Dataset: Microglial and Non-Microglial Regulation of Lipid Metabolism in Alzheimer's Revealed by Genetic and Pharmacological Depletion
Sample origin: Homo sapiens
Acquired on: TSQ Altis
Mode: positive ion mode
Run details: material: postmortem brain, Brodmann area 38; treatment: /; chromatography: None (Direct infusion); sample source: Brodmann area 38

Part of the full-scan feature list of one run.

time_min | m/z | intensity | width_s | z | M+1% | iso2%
0.63 | 876.9 | 5.5e5 | 29 | - | - | -
0.65 | 638.8 | 9.7e5 | 12 | - | - | -
0.65 | 704.1 | 7.8e5 | 20 | - | - | -
0.65 | 824.0 | 6.3e5 | 4 | 1 | 59 | -
0.65 | 646.9 | 6.1e5 | 15 | - | - | -
0.65 | 772.1 | 5.5e5 | 17 | - | - | -
0.65 | 688.0 | 4.9e5 | 21 | - | - | -
0.67 | 612.3 | 1.4e6 | 5 | - | - | -
0.67 | 763.3 | 7.2e5 | 20 | - | - | -
0.67 | 678.2 | 6.4e5 | 20 | - | - | -
0.67 | 604.0 | 5.9e5 | 272 | - | - | -
0.67 | 570.2 | 5.0e5 | 44 | - | - | -
0.68 | 773.0 | 6.5e5 | 14 | - | - | -
0.68 | 634.8 | 6.0e5 | 15 | - | - | -
0.68 | 596.1 | 5.5e5 | 16 | - | - | -
0.68 | 590.2 | 5.3e5 | 42 | - | - | -
0.70 | 631.4 | 1.0e6 | 285 | - | - | -
0.70 | 791.8 | 9.2e5 | 7 | - | - | -
0.70 | 601.2 | 7.4e5 | 270 | - | - | -
0.70 | 660.2 | 6.9e5 | 11 | - | - | -
0.72 | 653.9 | 6.7e5 | 22 | - | - | -
0.72 | 666.7 | 5.8e5 | 14 | - | - | -
0.72 | 648.1 | 5.2e5 | 9 | - | - | -
0.72 | 623.1 | 4.9e5 | 10 | - | - | -
0.73 | 640.3 | 8.5e5 | 29 | - | - | -
0.73 | 650.0 | 7.0e5 | 8 | - | - | -
0.73 | 572.7 | 6.0e5 | 9 | - | - | -
0.75 | 714.2 | 9.9e5 | 48 | - | - | -
0.75 | 609.6 | 8.3e5 | 17 | - | - | -
0.75 | 606.0 | 7.8e5 | 14 | - | - | -
0.75 | 578.6 | 6.3e5 | 14 | - | - | -
0.75 | 705.5 | 6.1e5 | 6 | - | - | -
0.75 | 642.2 | 6.1e5 | 35 | - | - | -
0.75 | 751.6 | 6.0e5 | 277 | - | - | -
0.75 | 721.4 | 5.4e5 | 18 | - | - | -
0.75 | 707.6 | 5.3e5 | 15 | - | - | -
0.77 | 758.2 | 1.2e6 | 7 | - | - | -
0.77 | 646.4 | 8.3e5 | 10 | - | - | -
0.77 | 746.5 | 7.0e5 | 30 | - | - | -
0.77 | 594.4 | 6.7e5 | 23 | - | - | -
0.77 | 598.7 | 6.5e5 | 17 | - | - | -
0.77 | 597.4 | 6.4e5 | 21 | - | - | -
0.77 | 677.3 | 5.3e5 | 270 | - | - | -
0.77 | 591.4 | 5.1e5 | 42 | - | - | -
0.77 | 750.8 | 5.0e5 | 7 | - | - | -
0.78 | 689.2 | 1.1e6 | 270 | - | - | -
0.78 | 684.6 | 8.9e5 | 16 | - | - | -
0.78 | 674.5 | 8.4e5 | 6 | - | - | -
0.78 | 960.8 | 6.4e5 | 16 | - | - | -
0.78 | 743.9 | 5.4e5 | 19 | - | - | -
0.78 | 568.2 | 5.1e5 | 54 | - | - | -
0.78 | 702.0 | 4.9e5 | 16 | - | - | -
0.80 | 700.6 | 7.9e5 | 13 | - | - | -
0.80 | 569.7 | 6.6e5 | 11 | - | - | -
0.80 | 665.6 | 6.4e5 | 9 | - | - | -
0.80 | 569.2 | 5.9e5 | 35 | - | - | -
0.80 | 913.7 | 5.8e5 | 49 | - | - | -
0.80 | 909.6 | 5.1e5 | 274 | - | - | -
0.80 | 705.2 | 5.0e5 | 7 | - | - | -
0.80 | 549.3 | 4.9e5 | 18 | - | - | -
0.80 | 556.7 | 4.9e5 | 12 | - | - | -
0.82 | 562.6 | 6.8e5 | 10 | - | - | -
0.82 | 725.7 | 6.6e5 | 17 | - | - | -
0.82 | 690.9 | 6.5e5 | 16 | - | - | -
0.82 | 611.3 | 6.2e5 | 17 | - | - | -
0.82 | 808.3 | 6.2e5 | 4 | - | - | -
0.82 | 688.3 | 5.5e5 | 256 | - | - | -
0.82 | 598.2 | 5.1e5 | 32 | - | - | -
0.82 | 830.5 | 5.0e5 | 283 | 1 | 77 | -
0.83 | 622.6 | 1.1e6 | 277 | - | - | -
0.83 | 843.7 | 6.5e5 | 17 | - | - | -
0.83 | 701.0 | 6.0e5 | 10 | - | - | -
0.83 | 730.7 | 6.0e5 | 11 | - | - | -
0.83 | 658.9 | 5.8e5 | 271 | - | - | -
0.83 | 585.0 | 5.6e5 | 14 | - | - | -
0.85 | 733.1 | 1.2e6 | 10 | - | - | -
0.85 | 698.4 | 5.7e5 | 263 | - | - | -
0.87 | 776.7 | 1.0e6 | 267 | 1 | 74 | -
0.87 | 594.9 | 8.5e5 | 30 | - | - | -
0.87 | 728.4 | 8.4e5 | 271 | - | - | -
0.87 | 711.1 | 7.7e5 | 8 | - | - | -
0.87 | 619.2 | 6.4e5 | 277 | - | - | -
0.87 | 537.5 | 5.0e5 | 12 | - | - | -
0.89 | 616.9 | 1.3e6 | 5 | 1 | 61 | -
0.89 | 616.3 | 1.0e6 | 18 | - | - | -
0.89 | 661.1 | 7.9e5 | 12 | - | - | -
0.89 | 647.6 | 7.6e5 | 7 | - | - | -
0.89 | 656.1 | 6.8e5 | 16 | - | - | -
0.89 | 778.8 | 6.1e5 | 263 | - | - | -
0.89 | 657.9 | 5.8e5 | 39 | - | - | -
0.89 | 571.5 | 5.0e5 | 31 | - | - | -
0.90 | 771.6 | 6.8e5 | 278 | - | - | -
0.90 | 627.0 | 6.5e5 | 6 | - | - | -
0.90 | 577.4 | 6.2e5 | 21 | - | - | -
0.90 | 550.5 | 6.0e5 | 12 | - | - | -
0.90 | 714.7 | 5.9e5 | 11 | - | - | -
0.90 | 678.7 | 5.4e5 | 256 | - | - | -
0.90 | 915.0 | 5.3e5 | 269 | - | - | -
0.90 | 972.5 | 5.3e5 | 279 | - | - | -
0.92 | 670.0 | 1.0e6 | 15 | - | - | -
